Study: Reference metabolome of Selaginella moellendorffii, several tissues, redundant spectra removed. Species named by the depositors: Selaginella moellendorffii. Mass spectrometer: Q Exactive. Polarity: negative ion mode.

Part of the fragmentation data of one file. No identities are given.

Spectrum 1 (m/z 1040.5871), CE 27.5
# >30%
180.0664; 534.2614
# 5-30%
119.0499; 146.0604; 155.0826; 163.0397; 293.1510; 309.1979; 432.2283; 593.3329

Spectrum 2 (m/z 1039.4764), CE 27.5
# >30%
301.1192; 649.2885
# 5-30%
136.0768; 164.1076; 208.0977; 229.0978; 241.0969; 319.1302; 362.1877; 619.2766

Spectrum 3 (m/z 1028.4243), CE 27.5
# >30%
308.1980; 472.2452
# 5-30%
350.2085
# <5%
121.0292; 163.0398; 228.1718

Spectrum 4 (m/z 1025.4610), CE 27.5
# >30%
438.2028; 649.2886
# 5-30%
229.0981; 301.1186; 362.1874; 394.2134; 456.2120; 619.2769
# <5%
136.0767; 584.5751

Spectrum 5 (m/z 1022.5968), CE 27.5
# >30%
180.0664; 447.2175; 462.2398; 518.2872; 963.5194
# 5-30%
155.0822; 164.0715; 207.1499; 293.1508; 500.2757

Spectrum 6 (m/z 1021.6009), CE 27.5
# >30%
116.9284
# 5-30%
99.9257; 1021.5997

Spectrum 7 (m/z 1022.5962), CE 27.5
# >30%
180.0666; 447.2163; 462.2403; 518.2866; 963.5229
# 5-30%
147.0452; 155.0824; 164.0716; 293.1504; 500.2802

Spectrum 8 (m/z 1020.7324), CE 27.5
# >30%
229.1443; 790.5812
# 5-30%
130.0875; 211.1339; 225.1609; 338.2453; 1020.7408
# <5%
112.0764; 129.1034; 772.5649

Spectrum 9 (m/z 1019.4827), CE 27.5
# >30%
197.0455; 569.1876
# 5-30%
153.0553; 182.0219; 211.0612; 239.0560
# <5%
138.0321; 196.0373; 407.1345

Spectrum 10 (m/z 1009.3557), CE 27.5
# >30%
119.0500; 163.0399; 325.0927
# 5-30%
187.0760; 359.1505; 491.1916; 521.2021; 683.2556
# <5%
329.1390; 341.1385

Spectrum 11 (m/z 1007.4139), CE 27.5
# >30%
116.9284; 631.2387
# 5-30%
129.0555; 160.0407; 164.0709; 177.0669; 201.0674; 229.0986; 247.8279; 331.1311

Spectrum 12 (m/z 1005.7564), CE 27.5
# >30%
175.0609; 255.2330; 473.3115
# 5-30%
83.0138; 157.0502; 193.0712; 413.2901; 431.3001; 532.3845
# <5%
458.3483

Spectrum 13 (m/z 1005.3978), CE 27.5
# >30%
175.0510; 244.0979; 635.2728
# 5-30%
148.0402; 161.0480; 203.0462; 233.0929; 369.1188; 468.1777; 605.2618

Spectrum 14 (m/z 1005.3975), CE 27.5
# >30%
175.0510; 233.0930; 244.0980; 635.2726
# 5-30%
148.0404; 161.0481; 203.0462; 369.1193; 468.1770; 605.2625

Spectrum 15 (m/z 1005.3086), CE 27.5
# >30%
208.0376; 223.0611; 799.2667
# 5-30%
149.0241; 164.0478; 179.0710; 193.0142; 961.3188
# <5%
152.0107; 163.0395

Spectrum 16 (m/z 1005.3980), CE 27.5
# >30%
175.0511; 244.0981; 468.1772; 635.2725
# 5-30%
148.0401; 161.0479; 203.0459; 233.0929; 369.1189; 605.2622

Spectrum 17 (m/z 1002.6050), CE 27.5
# >30%
255.2329; 483.2728
# 5-30%
152.9955
# <5%
626.3865; 821.2844

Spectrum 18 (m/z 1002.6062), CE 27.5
# >30%
255.2330; 483.2727
# 5-30%
152.9954
# <5%
78.9589; 115.9502; 201.0488; 441.0714

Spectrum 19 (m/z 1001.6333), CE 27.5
# >30%
96.9599; 1001.6356
# <5%
78.9590; 79.9572

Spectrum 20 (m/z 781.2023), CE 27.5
# >30%
96.9695; 439.0861
# 5-30%
78.9590; 96.9603

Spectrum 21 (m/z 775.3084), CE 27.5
# >30%
295.0611
# 5-30%
251.0714; 269.0817; 475.1223
# <5%
149.0249; 175.0402; 201.0192; 283.0969; 285.1610; 775.3115

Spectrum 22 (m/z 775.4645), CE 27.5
# >30%
96.9599
# 5-30%
775.4656
# <5%
59.0137; 78.9588; 79.9573; 113.0245; 203.0825; 245.0933; 351.2177; 731.3122

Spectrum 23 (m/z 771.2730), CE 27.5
# >30%
179.0349; 239.0561
# 5-30%
149.0605; 177.0555
# <5%
107.0498; 133.0658; 135.0448; 195.0657; 531.2080

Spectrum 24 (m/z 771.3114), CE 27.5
# >30%
116.9284
# <5%
99.9258; 116.9722

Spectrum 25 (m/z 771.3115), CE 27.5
# >30%
116.9284
# <5%
99.9255; 680.5122

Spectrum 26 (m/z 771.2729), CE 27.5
# >30%
239.0561
# 5-30%
149.0607; 177.0555; 179.0349
# <5%
107.0499; 133.0655; 195.0663; 221.0455; 531.2087

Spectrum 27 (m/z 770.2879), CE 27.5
# >30%
360.1817
# 5-30%
726.2962

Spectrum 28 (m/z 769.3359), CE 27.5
# >30%
59.0139; 201.0804; 223.1328; 395.7832; 608.8547; 671.6505; 769.3320

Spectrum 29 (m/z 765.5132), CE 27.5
# >30%
87.0086
# 5-30%
765.5143
# <5%
721.3667

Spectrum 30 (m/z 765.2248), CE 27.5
# >30%
177.0557; 179.0349; 239.0560
# 5-30%
107.0502; 133.0659; 149.0607
# <5%
87.0088; 121.0289; 195.0663; 221.0455

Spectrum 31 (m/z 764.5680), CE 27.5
# >30%
97.0656; 211.1331; 291.1960
# 5-30%
163.1683; 181.2284; 255.2309; 521.3113; 537.3160

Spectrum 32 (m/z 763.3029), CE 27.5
# >30%
91.0552; 163.0400
# <5%
96.9598; 135.0449; 763.3086

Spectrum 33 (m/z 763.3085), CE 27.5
# >30%
97.0294; 255.0660; 267.0660; 300.1481; 315.1713; 447.1293
# 5-30%
98.0371; 201.1030; 217.1345; 763.3078

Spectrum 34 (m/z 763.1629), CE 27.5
# >30%
96.9600
# 5-30%
161.0244; 179.0350; 503.1405; 665.1954
# <5%
79.9573; 135.0448; 763.1705

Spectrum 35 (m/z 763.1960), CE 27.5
# >30%
161.0242; 179.0348; 341.0881; 503.1414
# 5-30%
78.9591; 96.9696; 135.0451; 259.0224
# <5%
323.0817; 595.9561

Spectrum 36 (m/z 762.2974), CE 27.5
# >30%
202.0509; 262.0718
# 5-30%
156.0817; 172.0766; 200.0716
# <5%
59.0137; 158.0608; 174.0553; 218.0820; 244.0615

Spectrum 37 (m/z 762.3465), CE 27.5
# >30%
271.0977; 301.1087; 375.1449; 537.1983
# 5-30%
283.0963; 313.1084; 325.1086; 343.1183; 345.1348; 357.1338

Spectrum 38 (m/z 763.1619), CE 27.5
# >30%
96.9599
# 5-30%
161.0243
# <5%
79.9575; 137.0240; 179.0352; 503.1398; 665.1920; 763.1589

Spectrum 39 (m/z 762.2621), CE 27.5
# >30%
61.9883

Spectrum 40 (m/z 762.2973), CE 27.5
# >30%
202.0510; 262.0718
# 5-30%
156.0818; 172.0766; 200.0716; 218.0823
# <5%
59.0137; 158.0610; 174.0560; 718.3348

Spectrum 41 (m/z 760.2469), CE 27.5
# >30%
58.0297; 164.0716; 206.0821
# 5-30%
250.0713
# <5%
59.0137; 292.2126; 370.1774

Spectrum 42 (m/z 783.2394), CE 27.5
# >30%
96.9600
# 5-30%
78.9590; 96.9691
# <5%
79.9574

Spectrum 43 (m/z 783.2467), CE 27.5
# >30%
161.0243; 179.0350; 341.0880; 503.1407
# 5-30%
135.0452
# <5%
133.0289; 161.0451; 235.1100; 253.1619; 396.9641

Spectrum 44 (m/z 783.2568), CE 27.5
# >30%
161.0244; 179.0351; 341.0880; 503.1412
# 5-30%
135.0454
# <5%
323.0784; 392.9728; 503.2176; 679.0859; 704.9417

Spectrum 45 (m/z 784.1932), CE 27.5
# >30%
136.0403; 414.1036
# 5-30%
115.0035; 208.0613; 252.0512
# <5%
71.0139; 86.9725; 137.0238; 164.0708; 652.9867

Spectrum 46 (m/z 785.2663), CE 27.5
# >30%
59.0138; 767.2546
# 5-30%
192.0424
# <5%
127.9514; 177.0186; 190.0259; 504.2623; 541.9440; 542.0274; 720.2199

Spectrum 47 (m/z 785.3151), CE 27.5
# >30%
202.0510; 262.0720
# 5-30%
172.0768; 200.0719
# <5%
59.0137; 156.0820; 174.0562; 218.0821; 244.0615

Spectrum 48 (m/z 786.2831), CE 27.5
# >30%
358.1660
# 5-30%
314.1768; 376.1758; 742.2910
# <5%
59.0138; 742.4010

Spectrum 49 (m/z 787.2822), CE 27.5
# >30%
59.0138
# 5-30%
267.0884
# <5%
101.9212; 172.8606; 192.0445; 240.2755; 322.6756; 331.9739; 476.1288; 505.6577

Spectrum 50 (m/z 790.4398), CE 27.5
# >30%
247.1446; 342.1454; 526.3037
# 5-30%
134.0611; 223.1451; 358.2118; 385.2013
# <5%
133.0534; 245.1293; 273.1236

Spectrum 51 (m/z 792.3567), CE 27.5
# >30%
301.1082; 343.1181; 405.1555; 567.2079
# 5-30%
165.0557; 331.1188; 355.1187; 373.1297; 375.1444; 387.1459

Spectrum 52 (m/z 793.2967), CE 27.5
# >30%
116.9284
# <5%
65.0285; 87.8929; 177.7977; 181.0685; 283.9019; 357.0447

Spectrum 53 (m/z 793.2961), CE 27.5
# >30%
116.9284
# <5%
99.9258; 136.8351; 200.2457; 361.0901; 770.8193

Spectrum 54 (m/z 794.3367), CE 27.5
# >30%
197.0455; 569.1870
# 5-30%
153.0558; 182.0218; 211.0609; 239.0562; 407.1348
# <5%
113.0239; 138.0324; 196.0370

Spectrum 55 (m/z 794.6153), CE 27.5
# >30%
297.2437
# 5-30%
183.1394; 279.2331
# <5%
99.9907; 128.1498; 185.1174; 310.0211; 731.0287

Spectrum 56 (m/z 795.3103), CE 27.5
# >30%
232.0852; 795.3078
# 5-30%
150.0558; 174.0434; 233.0928; 244.0821; 245.0924; 271.1462; 286.0961; 632.2479

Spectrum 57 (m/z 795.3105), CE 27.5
# >30%
232.0852; 795.3080
# 5-30%
150.0562; 175.0518; 233.0928; 244.0850; 245.0924; 271.1451; 286.0976; 632.2512

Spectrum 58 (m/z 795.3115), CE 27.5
# >30%
116.9284
# <5%
99.9258; 271.8048; 280.2513

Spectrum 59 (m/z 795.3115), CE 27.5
# >30%
116.9284
# <5%
133.9301; 397.2055; 454.7397; 508.6997; 753.9603

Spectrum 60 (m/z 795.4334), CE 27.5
# >30%
116.9285
# <5%
99.9256; 117.0192; 677.4925; 755.2961; 795.4374

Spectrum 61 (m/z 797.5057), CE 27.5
# >30%
293.2123; 311.2228
# 5-30%
249.2231
# <5%
139.1130; 163.1123; 168.1154

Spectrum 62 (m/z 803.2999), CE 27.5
# >30%
179.0349; 239.0561
# 5-30%
149.0605; 177.0555
# <5%
107.0501; 133.0658; 195.0661; 556.6610; 687.1795; 772.6918

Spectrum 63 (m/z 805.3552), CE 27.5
# >30%
285.1608; 313.1083; 325.1081; 505.1725
# 5-30%
281.0815
# <5%
269.1187; 310.0834; 324.0988; 460.2323; 805.3644

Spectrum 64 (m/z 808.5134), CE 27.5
# >30%
277.2171; 291.1956; 502.2925
# 5-30%
165.1279; 252.0356; 453.4402; 647.1173; 799.7805

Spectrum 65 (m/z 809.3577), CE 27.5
# >30%
227.1078
# 5-30%
59.0139; 301.1465; 675.3003; 749.3344
# <5%
74.0350; 106.8694; 136.1260; 313.7250; 784.3284

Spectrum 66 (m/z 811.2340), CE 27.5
# >30%
96.9599
# 5-30%
78.9590
# <5%
79.9573

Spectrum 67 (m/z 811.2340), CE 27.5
# >30%
96.9599
# 5-30%
78.9590
# <5%
79.9573

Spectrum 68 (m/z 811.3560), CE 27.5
# >30%
202.0509; 262.0719
# 5-30%
156.0818; 172.0766; 200.0717
# <5%
174.0554; 218.0819; 244.0615

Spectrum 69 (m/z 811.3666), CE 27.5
# >30%
347.1136
# 5-30%
196.0376; 317.1022; 329.1028
# <5%
137.0242; 166.0273; 181.0138; 198.0171; 228.0271; 509.1669

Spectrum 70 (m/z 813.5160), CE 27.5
# >30%
299.2016

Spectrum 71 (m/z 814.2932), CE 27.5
# >30%
202.0510; 262.0719
# 5-30%
156.0819; 172.0766; 200.0715
# <5%
87.0087; 158.0615; 174.0546; 218.0815; 348.7381

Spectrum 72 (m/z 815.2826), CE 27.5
# >30%
102.9858
# 5-30%
58.9960; 135.0451; 163.0066; 213.0763; 334.1761; 470.2292
# <5%
59.0139; 120.9961; 471.2343

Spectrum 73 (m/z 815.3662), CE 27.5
# >30%
501.2509
# 5-30%
186.0562; 326.1862; 372.1927; 486.2276
# <5%
74.0247; 141.0581; 203.0827; 357.1687; 474.2261

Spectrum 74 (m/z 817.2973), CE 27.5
# >30%
102.9859; 472.2451
# 5-30%
58.9960; 163.0070; 308.1977
# <5%
59.0136; 120.9961; 135.0452; 300.0555; 350.2078

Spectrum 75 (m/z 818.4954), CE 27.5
# >30%
782.5150; 818.4968
# 5-30%
59.9254; 88.9233; 91.0627; 105.9109; 107.1161; 125.9909; 262.0120; 623.7842

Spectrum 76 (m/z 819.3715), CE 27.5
# >30%
300.1480; 315.1716
# 5-30%
97.0294; 98.0371; 217.1344; 256.1580; 271.1816
# <5%
116.9282; 201.1035; 255.1503

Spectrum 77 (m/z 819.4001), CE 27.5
# >30%
59.0138; 141.0170
# 5-30%
279.2323; 361.2372; 397.1359; 677.3713; 699.3564
# <5%
71.0138; 89.0241; 513.8309

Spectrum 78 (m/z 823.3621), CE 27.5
# >30%
249.1244; 411.1774
# <5%
135.0453

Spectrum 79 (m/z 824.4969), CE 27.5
# >30%
225.1495; 242.1762
# 5-30%
181.1599
# <5%
224.1653; 241.0908; 243.1604

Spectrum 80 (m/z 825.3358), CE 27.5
# >30%
202.0512; 262.0719
# 5-30%
156.0816; 172.0767; 200.0719
# <5%
123.0248; 158.0605; 218.0827; 502.8168; 726.8691

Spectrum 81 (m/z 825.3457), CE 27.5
# >30%
347.1137
# 5-30%
196.0379; 300.1476; 315.1718; 317.1028; 329.1033; 509.1656
# <5%
97.0294; 178.0264; 228.0279

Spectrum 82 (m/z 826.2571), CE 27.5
# >30%
202.0510; 262.0719
# 5-30%
156.0816; 172.0766; 200.0716
# <5%
158.0609; 174.0557; 218.0821; 244.0605; 263.0750

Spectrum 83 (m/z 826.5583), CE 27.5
# >30%
826.5581
# <5%
59.0138; 71.0136; 89.0241; 516.4392; 628.0750; 677.6153

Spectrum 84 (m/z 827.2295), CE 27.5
# >30%
96.9599
# 5-30%
78.9589; 96.9691
# <5%
79.9573

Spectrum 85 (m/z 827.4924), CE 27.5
# >30%
202.0509; 262.0719
# 5-30%
156.0817; 172.0766; 200.0717; 218.0828
# <5%
158.0610; 174.0558; 203.0547; 263.0748

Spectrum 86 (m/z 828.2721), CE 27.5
# >30%
202.0509; 262.0718
# 5-30%
156.0818; 172.0766; 200.0718; 203.0548; 263.0748
# <5%
173.0800; 174.0557; 218.0820

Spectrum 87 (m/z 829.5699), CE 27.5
# >30%
197.1183; 215.1289; 315.2175
# 5-30%
157.0869; 169.1228
# <5%
59.0137; 99.0813; 113.0972; 153.1268; 279.1954

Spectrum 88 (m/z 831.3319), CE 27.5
# >30%
179.0350; 239.0562
# 5-30%
107.0499; 149.0608; 177.0556
# <5%
133.0659; 195.0660; 221.0458; 449.9655; 540.6786

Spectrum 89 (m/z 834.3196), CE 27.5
# >30%
165.0556; 182.0221; 197.0456; 555.1721
# 5-30%
150.0319; 153.0554; 195.0665; 249.1005; 264.1236; 393.1199

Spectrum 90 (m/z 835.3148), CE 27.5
# >30%
179.0350; 239.0561
# 5-30%
107.0503; 149.0605; 177.0557; 195.0660
# <5%
59.0140; 133.0655; 135.0444; 221.0457

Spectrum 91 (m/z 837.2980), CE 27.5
# >30%
207.0661; 223.0613; 837.2932
# 5-30%
143.1711; 165.0554; 191.0347; 208.0378; 209.8506; 467.3434; 776.2082

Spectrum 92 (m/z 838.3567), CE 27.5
# >30%
447.2154; 462.2398
# 5-30%
164.0716; 227.1190; 245.1059; 271.1086; 289.1201; 331.1295
# <5%
147.0452; 209.1085

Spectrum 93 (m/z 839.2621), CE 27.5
# >30%
177.0555; 179.0349; 239.0562
# 5-30%
107.0503; 149.0606; 181.0508; 195.0658; 599.2014
# <5%
133.0658; 166.0262

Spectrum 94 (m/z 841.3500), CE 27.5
# >30%
219.1389
# 5-30%
59.0138; 177.1282; 189.1284; 201.1282
# <5%
73.0293; 101.0244; 160.0893; 161.0973; 423.2017

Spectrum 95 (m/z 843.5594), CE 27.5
# >30%
121.0657; 165.0554
# 5-30%
147.0449
# <5%
106.0422; 121.0293; 165.0187; 677.4961; 843.5557

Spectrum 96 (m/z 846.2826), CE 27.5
# >30%
347.1136
# 5-30%
196.0377; 317.1028; 329.1035
# <5%
166.0268; 178.0271; 181.0143; 228.0273; 336.1088; 509.1663

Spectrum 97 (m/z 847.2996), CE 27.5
# >30%
161.0243; 179.0349; 341.0876
# 5-30%
135.0452
# <5%
133.0294; 179.0562; 208.1093; 252.0983; 291.1922

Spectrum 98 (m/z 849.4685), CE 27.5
# >30%
161.1004; 291.1272
# 5-30%
249.1167
# <5%
59.0138; 87.0088; 159.0850; 231.1056

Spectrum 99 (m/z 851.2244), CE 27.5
# >30%
167.0348; 209.0454; 239.0560; 269.0665; 611.1616
# 5-30%
123.0450; 125.0236; 197.0452; 491.1200
# <5%
251.0564

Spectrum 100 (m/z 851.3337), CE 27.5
# >30%
351.1082
# 5-30%
87.0086; 121.0294; 122.0371; 130.9985; 147.0453; 163.0402; 164.0473; 291.0876; 349.0928

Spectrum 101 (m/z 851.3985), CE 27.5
# >30%
233.1295; 308.1767; 362.1875; 380.1980; 851.3989
# 5-30%
239.1189; 241.1076; 336.2077; 688.3357; 821.3873

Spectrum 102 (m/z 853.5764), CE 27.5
# >30%
61.9883; 853.5778
# 5-30%
793.5911
# <5%
130.0874; 225.1609; 226.1637; 792.5938

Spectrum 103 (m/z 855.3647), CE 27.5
# >30%
87.0086; 130.9985; 351.1084
# 5-30%
122.0372; 132.0066; 147.0447; 163.0403; 191.1072; 192.0428; 254.0432

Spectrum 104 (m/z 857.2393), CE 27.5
# >30%
96.9600
# <5%
79.9573

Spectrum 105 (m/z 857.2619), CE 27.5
# >30%
189.0670; 203.0827; 229.0981; 305.1143; 365.1354
# 5-30%
73.0294; 161.0718; 175.0874; 201.1034; 203.1187

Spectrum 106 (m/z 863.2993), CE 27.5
# >30%
819.3111
# 5-30%
255.0770; 266.1055; 267.1144; 269.0923; 270.1006; 372.1342; 387.1588; 441.2486; 615.2445

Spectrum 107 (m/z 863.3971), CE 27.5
# >30%
187.0765; 299.1767; 341.1395; 641.3234
# 5-30%
97.0295; 172.0528; 190.0633; 205.0869; 212.1444
# <5%
167.0865

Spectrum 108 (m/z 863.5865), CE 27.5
# >30%
141.0921; 185.0818
# 5-30%
677.4960
# <5%
73.0296; 123.0811; 225.1604; 387.1622; 516.3464; 791.0662; 863.5875

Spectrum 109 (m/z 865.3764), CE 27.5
# >30%
285.1610; 358.1067; 370.1060; 373.1288; 385.1289; 565.1932
# 5-30%
161.0245; 341.1031; 403.1386; 479.1836

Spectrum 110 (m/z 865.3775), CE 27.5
# >30%
249.1243; 286.0956; 865.3773
# 5-30%
214.1113; 241.0970; 267.0764; 268.0852; 269.0932; 698.2822; 835.3662

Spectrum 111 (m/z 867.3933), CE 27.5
# >30%
249.1243; 362.1874; 867.3928
# 5-30%
135.0449; 239.1189; 308.1767; 380.1980; 837.3831
# <5%
136.0766; 336.2077

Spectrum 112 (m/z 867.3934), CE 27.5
# >30%
249.1243; 362.1876; 867.3943
# 5-30%
135.0450; 239.1187; 308.1763; 380.1982
# <5%
406.1755; 436.1877; 704.3281

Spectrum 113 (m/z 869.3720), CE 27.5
# >30%
197.0455; 569.1876
# 5-30%
153.0562; 182.0221; 211.0610; 239.0555; 407.1335
# <5%
138.0323; 196.0375; 224.0318

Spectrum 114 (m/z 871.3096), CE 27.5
# >30%
137.0243
# 5-30%
93.0344; 299.0773
# <5%
71.0136; 101.0243

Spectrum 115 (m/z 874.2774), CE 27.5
# >30%
202.0510; 262.0720
# 5-30%
156.0817; 172.0767; 200.0717
# <5%
158.0611; 174.0553; 218.0815; 244.0606; 449.1435

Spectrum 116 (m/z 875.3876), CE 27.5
# >30%
501.2500
# 5-30%
186.0555; 486.2287
# <5%
74.0241; 116.0505; 142.0662; 185.0483; 203.0821; 326.1874; 480.7066

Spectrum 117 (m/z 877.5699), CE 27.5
# >30%
211.1340; 329.2334
# 5-30%
171.1027; 229.1445
# <5%
99.0813; 127.1128; 139.1132; 183.1387; 293.2133; 311.2231

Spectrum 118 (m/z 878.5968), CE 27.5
# >30%
87.0086; 878.5972
# <5%
281.2977; 415.2397; 790.5824; 805.7904
